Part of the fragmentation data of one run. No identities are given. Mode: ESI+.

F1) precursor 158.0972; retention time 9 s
125.0032[100]
55.9355[76]
158.0971[62]
97.0085[62]
106.9927[46]
128.9514[21]
146.9619[15]
78.9980[14]
72.9381[14]
135.9462[13]
111.9691[9]
90.9486[8]
153.9570[7]
125.9618[7]

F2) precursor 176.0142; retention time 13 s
125.0032[100]
55.9355[56]
106.9928[54]
97.0085[45]
128.9514[36]
158.0035[26]
146.9620[19]
135.9459[14]
78.9980[12]
176.0138[11]
153.9564[11]
88.9696[10]
72.9382[10]
90.9487[7]

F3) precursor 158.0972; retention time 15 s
125.0032[100]
55.9355[63]
97.0085[59]
158.0971[54]
106.9928[45]
128.9514[17]
146.9620[15]
78.9980[13]
72.9382[11]
135.9458[9]
111.9692[9]
53.0396[8]
90.9487[7]
153.9568[6]

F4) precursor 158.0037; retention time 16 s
125.0032[100]
97.0085[67]
55.9355[48]
106.9928[44]
78.9980[13]
128.9515[13]
111.9693[8]
146.9618[8]
53.0397[7]
135.9456[7]
72.9381[6]
153.9568[5]
95.0500[5]
90.9486[4]

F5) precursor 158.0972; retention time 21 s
125.0033[100]
97.0085[68]
55.9355[64]
158.0972[62]
106.9928[48]
128.9514[18]
78.9980[15]
146.9621[12]
72.9382[11]
135.9461[9]
70.9429[7]
153.9565[7]
111.9691[7]
90.9485[6]

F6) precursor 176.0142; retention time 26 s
125.0032[100]
106.9928[54]
55.9355[52]
97.0085[43]
128.9513[31]
158.0035[26]
146.9621[22]
176.0139[15]
135.9462[14]
78.9981[11]
153.9569[10]
88.9693[9]
158.9622[7]
72.9382[7]

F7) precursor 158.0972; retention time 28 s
125.0032[100]
55.9355[64]
97.0085[63]
158.0971[52]
106.9928[48]
78.9980[16]
128.9515[15]
146.9618[11]
72.9382[11]
53.0396[8]
135.9461[8]
111.9692[8]
90.9486[6]
141.0186[6]

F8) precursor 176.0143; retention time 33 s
125.0032[100]
97.0086[51]
106.9928[46]
55.9355[45]
158.0035[27]
128.9514[25]
146.9619[17]
176.0139[12]
135.9460[10]
78.9980[10]
153.9568[9]
88.9695[8]
158.9627[5]
90.9487[5]

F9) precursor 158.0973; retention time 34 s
125.0032[100]
97.0085[65]
55.9355[58]
158.0971[49]
106.9928[47]
78.9980[14]
128.9514[14]
72.9381[8]
146.9620[8]
111.9692[7]
135.9461[7]
53.0397[7]
153.9564[7]
90.9487[6]

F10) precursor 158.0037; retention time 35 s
125.0033[100]
97.0085[68]
106.9928[47]
55.9355[37]
78.9980[16]
128.9515[10]
111.9692[8]
53.0396[7]
72.9381[6]
70.9429[6]
146.9619[5]
135.9458[5]
95.0500[5]
153.9566[4]

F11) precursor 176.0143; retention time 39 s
125.0032[100]
106.9928[54]
97.0085[48]
158.0035[27]
78.9980[14]
176.0141[11]
55.9354[4]
128.9514[2]
148.0192[2]

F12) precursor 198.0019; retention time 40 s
174.9857[100]
198.0018[35]
156.9752[11]
179.9912[6]
125.0032[5]
158.0038[2]
53.9400[2]
106.9929[2]

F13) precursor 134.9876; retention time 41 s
97.0085[100]
78.9980[20]
125.0032[15]
106.9928[10]
60.9876[4]

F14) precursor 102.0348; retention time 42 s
56.9659[100]
85.0294[15]
97.0085[10]
78.9981[4]
57.0346[3]
84.9606[3]
56.0506[2]

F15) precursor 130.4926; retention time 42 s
97.0085[100]
78.9980[22]
120.0244[18]
60.9874[5]
102.0138[2]
84.0454[2]
84.0819[2]

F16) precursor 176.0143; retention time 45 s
125.0032[100]
106.9928[48]
97.0085[48]
158.0035[24]
55.9355[18]
78.9980[13]
176.0143[12]
128.9513[10]
146.9620[7]
135.9458[5]
153.9567[4]
88.9695[3]
90.9487[3]
72.9382[2]

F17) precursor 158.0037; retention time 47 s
125.0032[100]
97.0085[63]
106.9928[48]
55.9355[26]
78.9980[16]
111.9690[8]
128.9512[6]
146.9617[6]
70.9427[5]
53.0396[5]
72.9381[5]
135.9460[4]
95.0500[3]
141.0190[3]

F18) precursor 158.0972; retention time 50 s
125.0032[100]
97.0085[70]
106.9927[46]
55.9354[46]
158.0969[46]
78.9980[16]
128.9515[13]
146.9619[9]
135.9459[8]
53.0396[8]
72.9381[8]
141.0187[7]
111.9689[6]
153.9564[5]

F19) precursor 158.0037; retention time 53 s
125.0033[100]
97.0085[65]
106.9928[50]
55.9355[33]
78.9980[12]
128.9518[9]
53.0397[7]
111.9691[6]
146.9620[6]
95.0502[5]
70.9429[5]
153.9564[5]
135.9460[5]
72.9384[5]

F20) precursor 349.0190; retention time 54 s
349.0192[100]
233.0440[23]
112.1002[20]
117.9807[16]
305.0284[16]
159.0068[9]
161.9707[8]
231.9999[7]
207.9761[7]
246.0160[6]
140.9966[5]
259.0233[5]
261.0392[5]
187.0023[5]

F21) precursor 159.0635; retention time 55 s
55.9355[100]
72.9382[28]
113.9645[25]
128.9515[23]
146.9620[19]
90.9486[18]
135.9459[16]
141.0188[14]
131.9749[10]
153.9565[8]
56.9433[8]
88.9694[8]
107.9513[7]
125.9616[7]

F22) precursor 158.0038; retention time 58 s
125.0032[100]
97.0085[66]
106.9928[45]
55.9355[39]
78.9980[14]
128.9515[10]
72.9382[7]
111.9692[7]
53.0397[7]
135.9459[6]
146.9620[6]
70.9429[6]
95.0501[4]
153.9566[4]

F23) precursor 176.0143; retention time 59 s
125.0033[100]
106.9928[56]
97.0085[51]
55.9355[46]
158.0036[26]
128.9514[21]
146.9619[18]
176.0141[14]
78.9980[13]
135.9460[13]
88.9694[9]
72.9381[7]
153.9566[7]
90.9486[6]

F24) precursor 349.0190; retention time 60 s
349.0190[100]
233.0445[15]
112.1003[13]
159.0069[12]
207.9753[12]
117.9804[11]
231.9994[10]
305.0291[8]
161.9708[7]
163.9863[7]
69.0012[6]
86.0859[5]
121.8770[5]
171.1019[5]

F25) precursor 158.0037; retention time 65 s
125.0033[100]
97.0085[61]
106.9928[44]
55.9355[35]
78.9981[15]
128.9515[8]
111.9691[6]
72.9382[6]
53.0396[6]
146.9614[6]
70.9427[5]
135.9459[5]
90.9487[5]
95.0502[4]

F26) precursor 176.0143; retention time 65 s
125.0032[100]
106.9928[45]
97.0086[43]
55.9355[36]
158.0036[23]
128.9516[16]
146.9620[14]
176.0142[12]
78.9980[11]
88.9694[10]
135.9460[9]
153.9566[7]
72.9380[6]
125.9617[4]

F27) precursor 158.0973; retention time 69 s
125.0032[100]
97.0085[71]
55.9355[56]
158.0971[47]
106.9928[47]
78.9980[16]
128.9514[13]
146.9621[11]
72.9382[9]
53.0396[7]
135.9466[6]
111.9690[6]
153.9564[5]
141.0187[5]

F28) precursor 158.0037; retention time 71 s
125.0032[100]
97.0085[64]
106.9928[49]
55.9355[31]
78.9980[17]
111.9691[9]
53.0397[7]
128.9510[7]
146.9616[6]
72.9380[6]
70.9429[5]
95.0501[5]
135.9461[4]
54.9479[3]

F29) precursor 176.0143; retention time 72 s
125.0032[100]
97.0085[46]
106.9928[45]
55.9354[39]
158.0035[26]
128.9515[20]
146.9621[14]
176.0142[11]
78.9981[10]
135.9460[8]
153.9567[8]
88.9695[6]
72.9382[4]
90.9487[4]

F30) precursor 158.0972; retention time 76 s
125.0032[100]
97.0085[66]
106.9927[44]
55.9355[40]
158.0970[38]
78.9980[15]
128.9515[10]
146.9620[9]
72.9381[7]
135.9460[7]
53.0397[6]
153.9567[5]
95.0499[5]
90.9486[4]

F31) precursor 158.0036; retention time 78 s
125.0032[100]
97.0085[68]
106.9928[48]
55.9355[28]
78.9979[15]
128.9512[6]
146.9619[6]
53.0395[5]
135.9459[4]
72.9382[4]
153.9565[4]
111.9692[3]
70.9428[3]
158.0035[3]

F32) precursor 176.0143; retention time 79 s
125.0032[100]
97.0085[51]
106.9928[49]
55.9355[27]
158.0036[25]
128.9514[17]
176.0144[13]
146.9619[13]
78.9980[11]
135.9458[9]
72.9381[4]
153.9568[4]
125.9618[4]
107.9512[3]

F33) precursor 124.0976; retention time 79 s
112.0401[100]
96.0451[36]
68.0507[10]

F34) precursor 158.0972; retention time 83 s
125.0033[100]
97.0085[69]
106.9928[50]
55.9355[44]
158.0971[35]
78.9980[15]
128.9514[10]
135.9461[7]
146.9620[6]
72.9382[5]
53.0397[5]
153.9567[4]
90.9486[4]
125.9617[4]

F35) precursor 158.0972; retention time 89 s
125.0032[100]
97.0085[66]
106.9928[47]
55.9355[43]
158.0971[38]
78.9980[17]
128.9516[11]
146.9621[8]
135.9463[6]
72.9383[5]
53.0397[5]
153.9569[4]
90.9487[4]
141.0187[3]

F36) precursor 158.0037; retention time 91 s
125.0032[100]
97.0085[60]
106.9928[51]
55.9355[33]
78.9980[15]
128.9515[7]
146.9620[6]
53.0396[6]
72.9381[5]
135.9463[5]
95.0499[3]
90.9485[3]
158.0040[2]
153.9562[2]

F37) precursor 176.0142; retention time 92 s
125.0032[100]
106.9928[47]
97.0085[46]
55.9354[31]
158.0032[22]
128.9512[15]
78.9979[12]
176.0138[11]
146.9619[10]
135.9458[5]
153.9566[5]
88.9695[4]
90.9486[4]
72.9381[4]

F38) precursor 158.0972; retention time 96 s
125.0032[100]
97.0085[60]
106.9928[46]
55.9355[42]
158.0971[34]
78.9980[16]
128.9516[11]
72.9382[7]
146.9621[7]
135.9462[5]
111.9689[4]
53.0396[4]
153.9565[4]
141.0186[4]

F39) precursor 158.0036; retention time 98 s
125.0032[100]
97.0085[65]
106.9928[46]
55.9355[31]
78.9980[15]
128.9517[7]
72.9383[5]
135.9460[5]
111.9692[5]
146.9623[5]
53.0395[4]
153.9565[3]
90.9484[3]
125.9613[3]

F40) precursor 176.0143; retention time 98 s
125.0033[100]
97.0086[51]
106.9928[47]
158.0038[31]
55.9355[29]
128.9514[15]
78.9979[12]
176.0146[12]
146.9620[10]
135.9462[7]
153.9570[6]
88.9694[5]
72.9381[5]
125.9620[4]

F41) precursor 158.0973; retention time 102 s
125.0033[100]
97.0085[69]
106.9928[50]
55.9355[45]
158.0971[40]
78.9980[14]
128.9513[11]
146.9621[9]
72.9382[7]
135.9462[6]
53.0398[5]
111.9690[5]
90.9486[4]
95.0501[4]

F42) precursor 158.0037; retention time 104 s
125.0032[100]
97.0085[61]
106.9928[45]
55.9355[32]
78.9981[16]
128.9514[8]
53.0396[6]
111.9692[6]
135.9460[4]
146.9618[4]
72.9381[4]
153.9568[3]
70.9428[3]
88.9692[3]

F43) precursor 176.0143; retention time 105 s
125.0033[100]
106.9928[56]
97.0086[48]
55.9355[35]
158.0037[22]
128.9516[20]
78.9981[11]
146.9621[11]
176.0144[10]
135.9461[8]
88.9694[5]
72.9382[5]
153.9569[4]
107.9516[3]

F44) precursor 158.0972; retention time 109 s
125.0032[100]
97.0085[65]
106.9927[52]
55.9354[46]
158.0972[41]
78.9980[16]
128.9513[12]
135.9460[8]
72.9382[7]
146.9618[6]
53.0397[5]
111.9693[5]
95.0500[4]
90.9486[4]

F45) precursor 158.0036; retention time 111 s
125.0032[100]
97.0085[63]
106.9928[44]
55.9355[29]
78.9980[15]
128.9513[9]
53.0396[6]
72.9383[5]
146.9618[5]
111.9689[5]
135.9461[4]
70.9428[4]
153.9562[3]
90.9486[3]

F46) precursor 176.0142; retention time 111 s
125.0032[100]
106.9928[49]
97.0085[46]
55.9355[31]
158.0035[25]
128.9516[20]
146.9618[15]
78.9980[13]
135.9459[12]
176.0139[12]
153.9566[6]
88.9695[6]
72.9381[5]
125.9618[5]

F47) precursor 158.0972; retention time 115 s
125.0032[100]
97.0085[63]
106.9927[46]
55.9354[42]
158.0970[35]
78.9980[13]
128.9515[11]
135.9458[8]
72.9382[7]
146.9620[7]
53.0397[7]
111.9691[5]
95.0499[5]
153.9562[4]

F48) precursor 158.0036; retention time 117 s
125.0032[100]
97.0085[61]
106.9928[44]
55.9355[28]
78.9980[14]
128.9512[8]
111.9690[6]
146.9621[5]
72.9383[5]
53.0397[5]
135.9456[4]
70.9428[4]
95.0500[3]
90.9486[3]

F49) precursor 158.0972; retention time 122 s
125.0032[100]
97.0086[60]
106.9928[44]
55.9355[44]
158.0971[42]
78.9980[14]
128.9515[12]
53.0397[7]
146.9621[7]
72.9382[6]
153.9561[6]
135.9461[5]
111.9693[5]
95.0500[4]

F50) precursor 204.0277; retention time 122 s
181.0114[100]
60.0454[29]
171.0270[22]
182.9903[14]
153.0165[12]
163.9410[7]
173.0061[7]
55.9354[6]
191.0553[4]
97.0562[4]
69.9240[4]
105.9367[4]
67.9355[3]
87.0651[3]

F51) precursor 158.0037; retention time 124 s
125.0032[100]
97.0085[71]
106.9928[52]
55.9355[29]
78.9980[15]
111.9691[8]
128.9516[8]
53.0396[7]
146.9620[6]
72.9382[5]
70.9427[5]
95.0501[4]
135.9458[4]
158.0036[3]

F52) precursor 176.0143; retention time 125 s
125.0032[100]
106.9928[51]
97.0085[45]
55.9355[33]
158.0036[27]
128.9514[20]
146.9621[14]
78.9980[14]
176.0142[13]
135.9459[8]
153.9563[5]
125.9619[5]
72.9382[5]
88.9692[4]

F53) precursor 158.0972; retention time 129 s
125.0032[100]
97.0085[66]
106.9928[44]
55.9355[42]
158.0971[35]
78.9980[15]
128.9514[10]
146.9619[8]
72.9382[8]
53.0397[7]
135.9461[5]
70.9428[5]
111.9692[5]
95.0503[4]

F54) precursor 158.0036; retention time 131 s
125.0032[100]
97.0085[70]
106.9928[49]
55.9354[35]
78.9980[13]
128.9514[9]
53.0396[7]
146.9613[6]
111.9692[5]
135.9462[5]
72.9381[4]
95.0500[3]
88.9692[3]
158.0038[3]

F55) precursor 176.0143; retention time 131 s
125.0032[100]
106.9928[53]
97.0085[50]
55.9355[35]
158.0035[26]
128.9515[16]
176.0144[14]
146.9620[13]
78.9980[12]
135.9464[7]
153.9567[5]
88.9696[5]
148.0973[4]
125.9619[4]

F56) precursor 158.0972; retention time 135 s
125.0032[100]
97.0085[63]
106.9928[43]
55.9355[42]
158.0971[39]
78.9980[14]
128.9515[10]
146.9620[7]
53.0397[6]
72.9382[6]
111.9693[5]
70.9427[4]
141.0188[4]
135.9461[4]

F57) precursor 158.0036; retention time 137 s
125.0032[100]
97.0085[65]
106.9928[47]
55.9354[31]
78.9980[12]
128.9515[7]
146.9620[6]
111.9691[6]
53.0397[6]
135.9458[5]
72.9381[4]
90.9486[4]
70.9428[3]
153.9566[3]

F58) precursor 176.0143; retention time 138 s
125.0032[100]
106.9928[53]
97.0085[46]
55.9355[34]
158.0035[26]
128.9515[18]
176.0144[13]
146.9621[13]
135.9458[12]
78.9981[10]
72.9382[6]
88.9694[6]
153.9570[6]
158.9614[4]

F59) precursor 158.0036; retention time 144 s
125.0032[100]
97.0085[61]
106.9927[46]
55.9354[33]
78.9980[14]
128.9514[10]
111.9693[7]
72.9381[6]
53.0396[6]
146.9620[6]
135.9460[4]
70.9428[4]
95.0499[3]
153.9566[3]

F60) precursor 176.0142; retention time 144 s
125.0032[100]
97.0085[44]
106.9928[43]
55.9354[31]
158.0034[25]
128.9515[15]
78.9980[13]
176.0141[12]
146.9620[12]
135.9460[8]
88.9694[5]
72.9381[4]
125.9619[4]
107.9512[4]

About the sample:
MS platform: Q Exactive
This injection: run type: blank
Dataset: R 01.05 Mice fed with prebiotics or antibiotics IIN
